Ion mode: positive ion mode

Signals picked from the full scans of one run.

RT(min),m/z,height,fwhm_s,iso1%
47.77,383.258,1.2e4,17,-
47.77,189.018,5.3e3,17,-
47.80,872.580,7.4e3,33,-
47.83,764.517,3.8e4,24,-
47.83,699.597,3.3e4,27,-
47.83,667.607,2.9e4,26,-
47.83,565.404,2.1e4,9,-
47.83,1133.743,1.2e4,110,-
47.83,643.567,8.3e3,34,-
47.87,235.182,1.6e4,18,-
47.87,1495.694,1.3e4,47,-
47.89,766.480,3.4e4,64,85
47.89,618.424,2.3e4,69,-
47.89,376.031,2.2e4,51,-
47.89,786.603,2.0e4,38,-
47.89,764.563,1.6e4,37,-
47.89,382.267,9.3e3,16,-
47.92,393.229,3.8e4,83,55
47.92,1286.172,3.2e4,58,-
47.92,1357.790,2.7e4,58,-
47.92,747.535,2.6e4,41,-
47.92,730.499,2.0e4,40,-
47.92,381.036,2.0e4,62,-
47.92,1288.177,1.7e4,58,49
47.92,1103.706,1.7e4,66,-
47.92,645.595,1.3e4,27,-
47.92,601.388,1.0e4,25,-
47.92,301.216,9.7e3,27,-
47.92,292.722,6.9e3,16,-
47.95,765.552,1.7e4,23,-
47.95,394.322,1.3e4,9,-
47.95,783.538,8.4e3,71,-
47.95,626.459,7.6e3,24,-
47.98,600.414,9.1e3,14,-
47.98,603.462,8.8e3,14,-
47.98,780.542,7.5e3,10,-
47.98,782.603,7.3e3,8,-
47.98,300.721,3.7e3,14,-
48.01,806.544,2.8e4,32,-
48.01,601.445,2.6e4,31,-
48.01,767.483,1.9e4,68,-
48.01,373.753,1.8e4,35,50
48.01,1140.232,1.6e4,25,-
48.01,747.447,1.5e4,33,46
48.01,585.416,1.5e4,28,43
48.01,189.018,1.0e4,27,-
48.04,379.039,4.4e4,101,-
48.04,748.525,3.5e4,31,-
48.04,376.044,3.1e4,7,-
48.04,792.564,2.8e4,43,-
48.04,1041.783,1.5e4,47,71
48.04,292.722,1.4e4,7,-
48.04,1125.539,1.3e4,56,-
48.04,748.538,1.2e4,47,-
48.04,188.019,1.2e4,27,-
48.04,778.566,1.2e4,24,-
48.04,376.048,9.7e3,8,-
48.04,747.551,9.1e3,34,-
48.04,779.522,7.1e3,47,-
48.04,327.271,7.1e3,7,-
48.04,766.557,6.6e3,27,-
48.04,376.023,6.1e3,10,-
48.07,729.496,3.7e4,39,-
48.07,292.727,3.4e4,34,-
48.07,1122.539,2.4e4,41,-
48.07,568.445,2.3e4,38,-
48.07,780.556,2.2e4,45,-
48.07,831.576,2.2e4,34,61
48.07,300.714,2.1e4,33,-
48.07,307.227,2.0e4,28,-
48.07,770.491,2.0e4,74,-
48.07,292.731,1.0e4,45,46
48.07,300.709,9.7e3,27,-
48.07,373.747,9.5e3,39,-
48.09,1495.011,4.0e4,41,-
48.09,335.258,2.1e4,40,-
48.09,373.754,2.0e4,31,45
48.09,1373.082,1.5e4,39,-
48.09,1139.730,1.2e4,32,-
48.09,300.716,9.1e3,21,-
48.09,373.759,7.9e3,27,-
48.09,789.782,5.9e3,8,-
48.09,1101.636,4.7e3,8,-
48.12,236.184,1.8e4,7,-
48.12,834.575,1.5e4,34,-
48.12,585.479,1.2e4,32,-
48.12,249.206,8.1e3,19,-
48.15,750.516,2.0e4,32,-
48.15,292.729,1.1e4,44,43
48.15,377.046,7.8e3,25,-
48.15,778.580,6.1e3,32,-
48.15,585.401,5.4e3,29,-
48.18,1494.008,3.8e4,43,-
48.18,909.560,2.7e4,38,61
48.18,603.463,1.0e4,24,-
48.18,300.718,8.1e3,27,-
48.18,382.267,7.8e3,10,-
48.21,602.440,2.2e4,15,-
48.21,778.515,1.3e4,45,-
48.21,1391.095,8.7e3,32,-
48.21,1493.897,8.5e3,29,-
48.21,1356.842,4.2e3,13,-
48.24,1496.015,2.4e4,38,-
48.24,1372.079,1.4e4,34,-
48.24,778.485,5.7e3,22,-
48.24,603.412,5.5e3,19,-
48.26,864.585,3.1e4,47,67
48.26,818.563,1.4e4,26,-
48.26,1140.733,1.2e4,68,-
48.26,793.568,1.2e4,34,-
48.26,188.018,7.2e3,46,-
48.29,1102.701,4.3e4,152,-
48.29,807.548,1.4e4,36,-
48.29,585.417,1.4e4,20,-
48.29,765.566,1.0e4,19,-
48.29,1355.693,6.7e3,25,-
48.29,626.461,6.0e3,14,-
48.29,766.500,5.6e3,29,-
48.32,628.485,1.7e4,12,-
48.32,1123.542,1.5e4,41,-
48.32,782.556,1.4e4,80,-
48.32,188.019,1.1e4,33,-
48.32,786.494,1.1e4,22,-
48.32,304.642,1.0e4,47,-
48.32,249.206,6.8e3,16,-
48.35,1124.536,2.3e4,45,-
48.35,307.227,2.1e4,19,-
48.35,767.985,8.6e3,40,-
48.35,666.584,4.8e3,27,-
48.35,610.305,3.7e3,10,-
48.38,1287.175,3.6e4,56,-
48.38,817.560,2.7e4,43,-
48.38,1495.695,1.2e4,18,-
48.38,749.481,8.4e3,34,-
48.40,378.029,1.6e4,35,-
48.40,382.029,1.4e4,68,-
48.40,645.594,1.0e4,26,-
48.40,1289.177,9.0e3,12,-
48.43,766.524,9.4e3,60,-
48.46,645.585,1.2e4,25,-
48.46,758.490,6.7e3,44,-
48.49,700.600,1.4e4,16,-
48.49,394.313,9.1e3,9,-
48.49,380.025,6.3e3,54,-
48.49,779.518,5.9e3,33,-
48.49,1102.642,5.0e3,14,-
48.49,380.042,4.9e3,48,-
48.52,728.524,9.6e3,28,-
48.55,769.488,3.8e4,85,-
48.55,1084.690,1.6e4,54,-
48.58,1066.239,3.0e4,11,135
48.61,758.570,4.3e4,174,62
48.61,785.461,2.1e4,46,-
48.61,1184.168,1.8e4,17,-
48.61,783.557,7.3e3,11,-
48.65,235.178,2.2e4,36,-
48.65,765.520,1.6e4,21,-
48.65,782.587,1.0e4,15,-
48.65,327.271,8.5e3,33,-
48.65,605.250,8.2e3,13,-
48.68,235.177,1.5e4,21,-
48.68,733.558,1.1e4,24,-
48.68,710.476,4.7e3,8,-
48.71,609.310,5.2e3,15,-
48.71,143.118,4.9e3,10,-
48.74,1083.686,2.4e4,184,-
48.77,698.557,1.2e4,35,-
48.80,540.947,3.9e4,127,-
48.80,236.184,3.5e4,18,-
48.80,266.232,1.4e4,24,-
48.80,1486.013,1.2e4,19,-
48.80,1043.657,8.0e3,21,-
48.80,1114.730,5.5e3,8,-
48.84,607.265,2.4e4,183,-
48.84,1119.662,3.8e3,28,-
48.84,236.179,3.4e3,18,-
48.90,738.480,1.6e4,62,-
48.90,810.881,8.2e3,86,-
48.90,394.309,7.3e3,12,-
48.90,1126.680,5.9e3,10,-
48.90,739.527,5.7e3,51,-
48.93,235.182,1.6e4,10,-
48.93,551.854,6.7e3,16,-
48.97,189.016,4.3e3,22,-
49.00,764.516,1.1e4,12,-
49.00,739.483,8.8e3,54,-
49.04,1139.589,7.2e3,29,-
49.04,751.536,7.2e3,30,-
49.07,235.165,1.6e4,28,-
49.07,1202.769,7.3e3,31,-
49.07,377.032,4.9e3,18,-
49.10,409.274,1.6e4,16,-
49.10,188.019,6.2e3,20,-
49.10,1114.728,6.2e3,16,-
49.10,740.527,5.2e3,17,-
49.10,613.483,4.6e3,18,-
49.14,541.281,1.8e4,37,-
49.14,839.499,1.3e4,46,-
49.14,589.483,8.5e3,21,-
49.14,605.249,6.3e3,37,-
49.17,189.018,5.8e3,37,-
49.21,1043.656,7.5e3,12,-
49.21,1115.733,5.9e3,18,-
49.21,810.433,5.5e3,22,76
49.24,768.562,2.2e4,47,58
49.24,188.019,7.1e3,36,-
49.24,1122.645,5.3e3,35,-
49.27,236.184,3.9e4,8,-
49.27,609.310,3.2e3,12,-
49.31,811.419,3.1e4,280,-
49.31,591.498,1.1e4,63,-
49.34,810.378,9.0e3,112,-
49.34,249.206,6.2e3,63,-
49.34,770.545,4.7e3,38,-
49.34,540.955,3.5e3,13,-
49.38,625.275,3.5e3,13,-
49.41,599.410,3.5e4,38,42
49.41,236.184,3.2e4,8,-
49.41,617.420,2.5e4,38,44
49.41,380.042,4.0e3,13,-
49.45,249.181,8.1e3,39,-
49.45,540.620,4.7e3,15,-
49.49,236.184,3.5e4,10,-
49.49,810.398,1.1e4,30,-
49.49,791.507,8.2e3,34,-
49.49,1119.659,5.1e3,15,-
49.52,1126.689,6.0e3,25,-
49.56,376.032,2.7e4,42,14
49.56,856.525,1.6e4,65,-
49.59,379.038,3.4e4,11,17
49.59,188.019,8.1e3,30,-
49.59,570.325,7.5e3,32,-
49.62,770.578,3.5e4,57,44
49.62,633.415,1.5e4,32,50
49.62,266.232,1.3e4,60,-
49.62,770.491,6.9e3,11,-
49.62,1160.733,6.6e3,59,-
49.62,775.533,6.3e3,42,-
49.62,1043.657,5.1e3,13,-
49.66,744.554,1.4e4,88,55
49.66,553.261,1.1e4,51,-
49.66,470.357,8.2e3,8,-
49.66,753.552,7.2e3,54,-
49.66,189.017,5.9e3,53,-
49.66,378.020,3.2e3,11,-
49.70,615.404,4.1e4,30,55
49.70,249.181,9.9e3,23,-
49.70,352.244,8.1e3,77,-
49.70,394.324,7.3e3,23,-
49.70,840.501,6.7e3,27,-
49.70,117.590,5.7e3,40,-
49.70,188.021,4.0e3,19,-
49.70,765.500,2.9e3,13,-
49.73,857.528,8.2e3,49,-
49.73,1118.658,6.1e3,141,-
49.77,223.441,4.8e3,15,-
49.77,782.534,3.9e3,21,-
49.80,1065.637,7.5e3,32,-
49.80,1122.645,7.4e3,21,-
49.80,610.268,5.0e3,25,-
49.84,583.414,3.3e4,13,35
49.84,235.179,2.5e4,32,-
49.84,1201.768,1.5e4,69,-
49.87,1219.778,1.2e4,46,-
49.87,1286.168,6.5e3,36,-
49.91,1100.713,2.0e4,61,-
49.91,1121.642,1.3e4,38,-
49.94,1200.765,2.4e4,88,-
49.94,490.425,1.3e4,46,-
49.94,811.919,1.3e4,69,-
49.94,864.584,9.1e3,21,-
49.94,810.902,8.7e3,46,-
49.94,1060.677,7.6e3,21,-
49.94,589.244,6.7e3,23,-
50.01,817.524,7.7e3,38,-
50.05,266.232,1.2e4,17,-
50.05,1102.728,6.0e3,25,-
50.08,391.284,1.6e4,21,-
50.08,810.433,4.6e3,27,-
50.12,732.562,2.2e4,25,-
50.12,1115.729,7.0e3,17,-
50.12,1119.665,4.6e3,32,-
50.12,1123.742,3.6e3,15,-
50.15,796.594,4.2e4,46,63
50.15,779.541,5.9e3,21,-
50.15,766.538,4.6e3,15,-
50.19,601.425,2.4e4,13,-
50.19,617.419,2.1e4,19,-
50.19,1253.532,9.4e3,106,-
50.19,553.596,7.3e3,53,-
50.19,1101.636,5.2e3,23,-
50.22,618.429,2.3e4,15,-
50.22,235.165,1.5e4,11,-
50.22,970.610,1.3e4,17,-
50.26,188.019,1.0e4,27,-
50.29,733.567,7.8e3,17,-
50.29,796.560,4.1e3,23,-
50.33,608.268,9.4e3,120,-
50.33,1125.613,5.0e3,46,-
50.33,377.033,4.0e3,27,-
50.36,617.514,2.1e4,59,51
50.36,377.045,6.5e3,17,-
50.40,810.611,8.2e3,17,-
50.40,1114.728,6.1e3,32,-
50.43,1065.635,6.8e3,15,-
50.47,304.644,7.2e3,27,-
50.47,658.509,5.5e3,23,-
50.50,1218.774,2.0e4,34,-
50.50,1214.781,1.7e4,31,91
50.50,794.562,1.1e4,27,-
50.50,408.253,9.2e3,29,-
50.50,667.607,8.1e3,71,-
50.50,796.524,5.2e3,25,-
50.54,777.552,2.7e4,33,49
50.54,609.264,2.5e4,278,26
50.54,815.508,2.3e4,41,43
50.54,799.534,2.2e4,39,59
50.54,1106.672,1.1e4,53,-
50.54,810.399,1.1e4,57,-
50.54,380.042,4.8e3,50,-
50.57,726.360,3.3e4,138,-
50.57,235.165,1.9e4,19,-
50.57,1120.729,1.5e4,110,-
50.57,794.542,1.3e4,33,-
50.57,188.019,1.0e4,33,-
50.57,726.479,9.7e3,21,-
50.57,570.325,7.2e3,10,-
50.61,394.323,7.1e3,19,-
50.64,304.637,4.2e3,21,-
50.64,610.303,4.1e3,23,-
50.64,188.021,3.8e3,19,-
50.68,808.594,1.9e4,35,68
50.68,1254.534,8.2e3,31,-
50.71,235.182,2.0e4,8,-
50.74,795.545,6.8e3,27,-
50.78,1105.668,2.0e4,132,-
50.78,394.317,8.1e3,20,-
50.78,377.033,5.8e3,23,-
50.85,727.363,1.2e4,48,-
50.88,871.574,1.7e4,150,-
50.88,619.446,1.2e4,10,-
50.88,811.919,9.6e3,84,-
50.88,377.035,5.1e3,20,-
50.88,643.558,4.4e3,14,-
50.91,599.410,2.7e4,39,36
50.91,699.596,1.1e4,21,-
50.95,658.510,9.3e3,20,-
50.95,1133.739,7.8e3,10,-
50.95,570.457,7.5e3,14,-
50.95,745.557,7.0e3,29,-
50.98,643.588,4.1e4,190,-
50.98,872.578,1.3e4,46,-
50.98,379.032,4.8e3,56,-
51.02,1288.169,7.8e3,10,-
51.02,1065.638,5.8e3,18,-
51.05,235.182,2.2e4,11,-
51.05,810.399,6.9e3,21,-
51.05,117.590,5.6e3,17,-
51.05,612.288,4.6e3,17,-
51.08,605.249,5.3e3,39,-
51.11,968.595,1.9e4,15,68
51.14,189.017,7.9e3,42,-
51.17,1141.659,1.3e4,74,-
51.17,618.419,8.5e3,12,-
51.20,609.264,2.6e4,58,-
51.20,266.232,1.5e4,93,-
51.20,607.253,9.4e3,17,-
51.20,188.020,9.0e3,12,-
51.20,394.322,8.7e3,12,-
51.20,303.642,8.6e3,11,-
51.20,1125.624,4.8e3,16,-
51.23,601.425,3.9e4,17,44
51.23,614.484,7.3e3,11,-
51.26,733.567,1.1e4,17,-
51.26,336.326,9.8e3,9,-
51.29,621.443,6.4e3,10,-
51.31,303.642,1.8e4,16,-
51.31,235.165,1.4e4,10,-
51.31,629.274,1.4e4,24,-
51.31,633.415,1.1e4,12,-
51.31,482.405,7.7e3,14,-
51.31,615.405,7.5e3,19,-
51.31,377.031,4.4e3,12,-
51.34,1125.685,4.2e4,195,-
51.34,608.305,4.0e4,23,22
51.34,303.647,3.4e4,21,40
51.34,381.035,2.4e4,98,-
51.34,1215.566,2.3e4,24,85
51.34,382.029,1.7e4,163,-
51.34,608.314,1.4e4,24,-
51.34,304.637,5.6e3,25,-
51.34,280.248,5.6e3,14,-
51.37,732.563,2.1e4,23,-
51.37,1215.786,1.1e4,52,-
51.40,612.208,9.5e3,70,-
51.40,600.412,6.6e3,9,-
51.43,607.311,3.0e4,26,-
51.43,780.527,2.9e4,19,38
51.43,402.811,1.4e4,29,73
51.43,667.607,1.3e4,129,-
